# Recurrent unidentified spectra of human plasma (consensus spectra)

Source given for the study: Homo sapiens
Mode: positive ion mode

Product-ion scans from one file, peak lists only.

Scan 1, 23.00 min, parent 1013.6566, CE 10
Product m/z = 104.1067, 184.0730, 494.3239, 495.3275, 508.3397, 520.3396, 521.3430, 534.3547, 623.4394, 1013.6563
Intensity = 143, 261, 1000, 74, 34, 951, 79, 27, 109, 476

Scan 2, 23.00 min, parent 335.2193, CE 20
Product m/z = 335.2193
Intensity = 1000

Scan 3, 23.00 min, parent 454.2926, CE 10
Product m/z = 414.3001, 454.2928
Intensity = 21, 1000

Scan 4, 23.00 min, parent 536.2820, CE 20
Product m/z = 104.1071, 153.9991, 177.9991, 184.0734, 223.0205, 235.0206, 298.0525, 308.2583, 309.2615, 415.2625, 461.2499, 462.2531, 480.2169, 536.2825
Intensity = 121, 1000, 363, 176, 474, 35, 197, 764, 91, 113, 581, 83, 44, 151

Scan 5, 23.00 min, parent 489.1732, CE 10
Product m/z = 195.9587, 218.9747, 407.1198, 425.1305, 426.1333, 443.1409, 444.1439, 448.1464, 449.1497, 466.1568, 467.1602, 484.1677, 485.1712, 489.1732
Intensity = 59, 23, 76, 545, 67, 619, 70, 1000, 159, 790, 114, 220, 22, 156

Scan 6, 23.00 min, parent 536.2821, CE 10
Product m/z = 104.1068, 133.0857, 153.9991, 177.1119, 184.0732, 308.2582, 461.2499, 462.2535, 496.1961, 536.2821
Intensity = 6, 8, 23, 5, 10, 8, 182, 30, 6, 1000

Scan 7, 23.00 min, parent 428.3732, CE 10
Product m/z = 428.3733
Intensity = 1000

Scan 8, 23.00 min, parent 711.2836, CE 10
Product m/z = 711.2836
Intensity = 1000

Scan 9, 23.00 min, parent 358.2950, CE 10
Product m/z = 277.2165, 295.2268, 335.2069, 340.3206, 358.2954
Intensity = 7, 17, 7, 11, 1000

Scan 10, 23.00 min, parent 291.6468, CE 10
Product m/z = 104.1068, 184.0731, 240.0994, 241.1028, 251.0711, 273.1852, 283.1431
Intensity = 241, 47, 1000, 69, 168, 35, 41

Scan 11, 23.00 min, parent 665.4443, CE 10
Product m/z = 184.0724, 665.4447
Intensity = 7, 1000

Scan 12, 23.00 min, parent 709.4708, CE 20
Product m/z = 86.0967, 104.1071, 133.0861, 184.0735, 185.0770, 186.0778, 299.2582, 361.2325, 373.1884, 393.1783, 527.3339, 651.3256, 651.3967, 709.4702
Intensity = 23, 13, 14, 182, 35, 25, 22, 13, 14, 52, 49, 82, 9, 1000

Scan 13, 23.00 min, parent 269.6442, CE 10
Product m/z = 204.9329, 222.9435, 227.1621, 227.9042, 227.9493, 228.0314, 228.2319, 228.9429, 229.0492, 237.1121, 239.1487, 247.0614, 251.1273, 251.2003
Intensity = 534, 293, 264, 273, 185, 379, 1000, 251, 667, 227, 713, 224, 203, 899

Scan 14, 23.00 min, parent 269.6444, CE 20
Product m/z = 171.1161, 185.1321, 204.9329, 209.1168, 222.9435, 226.1587, 227.1622, 227.9044, 228.2320, 229.0493, 239.1487, 251.1792, 251.2004, 252.2321
Intensity = 136, 145, 309, 211, 150, 141, 1000, 153, 531, 263, 264, 143, 488, 143

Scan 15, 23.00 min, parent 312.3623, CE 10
Product m/z = 291.6471, 292.1486, 312.3624
Intensity = 18, 5, 1000

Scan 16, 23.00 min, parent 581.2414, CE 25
Product m/z = 59.0731, 86.0966, 104.1071, 297.0061, 297.9537, 301.0010, 326.0089, 357.0272, 445.2487, 497.2201, 498.2235, 522.1679, 535.2366, 581.2411
Intensity = 150, 166, 624, 143, 169, 1000, 119, 295, 662, 771, 108, 115, 181, 665

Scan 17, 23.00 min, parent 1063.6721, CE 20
Product m/z = 104.1073, 184.0736, 185.0770, 520.3402, 521.3436, 544.3403
Intensity = 28, 1000, 22, 148, 21, 118

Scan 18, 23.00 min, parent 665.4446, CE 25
Product m/z = 86.0968, 89.0600, 104.1073, 133.0860, 146.9820, 184.0736, 185.0770, 277.2164, 362.2775, 540.4750, 541.4787, 542.4861, 665.4448
Intensity = 9, 7, 19, 6, 23, 99, 6, 11, 5, 58, 46, 10, 1000

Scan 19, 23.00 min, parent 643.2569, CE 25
Product m/z = 59.0731, 86.0966, 104.1071, 184.0734, 297.0057, 297.9538, 301.0009, 326.0084, 330.0401, 357.0270, 358.1584, 404.0923, 507.2641, 643.2573
Intensity = 157, 215, 1000, 455, 116, 156, 929, 107, 154, 223, 101, 134, 348, 282

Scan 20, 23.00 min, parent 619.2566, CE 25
Product m/z = 59.0731, 86.0966, 89.0598, 104.1071, 133.0860, 184.0733, 297.9536, 301.0010, 326.0090, 334.1587, 357.0269, 483.2645, 517.2256, 619.2581
Intensity = 111, 194, 319, 1000, 282, 514, 129, 883, 100, 141, 246, 442, 239, 403

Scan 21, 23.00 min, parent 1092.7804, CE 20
Product m/z = 86.0967, 104.1072, 146.9820, 184.0734, 575.5045, 597.4848, 721.4773, 722.4813, 780.5508, 781.5541
Intensity = 98, 78, 70, 125, 20, 139, 347, 46, 1000, 174

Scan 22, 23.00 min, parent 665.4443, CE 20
Product m/z = 104.1072, 133.0861, 146.9819, 184.0734, 277.2170, 362.2775, 540.4752, 541.4786, 581.3068, 665.4444
Intensity = 15, 7, 16, 62, 8, 6, 72, 47, 9, 1000

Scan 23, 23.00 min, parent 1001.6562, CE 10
Product m/z = 104.1068, 184.0726, 482.3235, 483.3261, 496.3390, 504.3057, 520.3388, 521.3436, 623.4381, 1001.6556
Intensity = 57, 22, 146, 13, 9, 17, 166, 17, 42, 1000

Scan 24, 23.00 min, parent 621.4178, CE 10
Product m/z = 184.0733, 576.2604, 621.4182
Intensity = 6, 8, 1000

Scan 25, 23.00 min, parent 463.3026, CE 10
Product m/z = 171.1364, 423.1244, 429.2999, 441.2670, 447.2579, 459.2784, 463.3028
Intensity = 10, 12, 11, 7, 5, 12, 1000

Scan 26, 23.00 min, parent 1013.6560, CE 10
Product m/z = 104.1064, 184.0730, 494.3229, 495.3268, 520.3386, 521.3414, 542.3210, 623.4377, 1013.6554
Intensity = 25, 18, 186, 12, 215, 14, 8, 41, 1000

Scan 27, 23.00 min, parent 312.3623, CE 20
Product m/z = 104.1066, 184.0730, 240.0994, 312.3624
Intensity = 10, 8, 12, 1000

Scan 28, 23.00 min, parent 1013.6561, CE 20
Product m/z = 104.1060, 184.0718, 476.3124, 494.3230, 495.3264, 502.3280, 520.3386, 521.3422, 1013.6558
Intensity = 164, 1000, 47, 720, 75, 29, 556, 64, 21

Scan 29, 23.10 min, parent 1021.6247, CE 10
Product m/z = 502.3282, 520.3388, 521.3423, 544.3388, 545.3425
Intensity = 220, 1000, 104, 240, 28

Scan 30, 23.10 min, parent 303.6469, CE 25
Product m/z = 67.0538, 86.0960, 104.1066, 158.0389, 169.0452, 178.0505, 181.0258, 184.0731, 240.0995, 241.1030, 265.1049, 267.1303, 295.1435, 296.0572
Intensity = 62, 301, 1000, 106, 516, 64, 103, 984, 940, 63, 95, 74, 136, 135
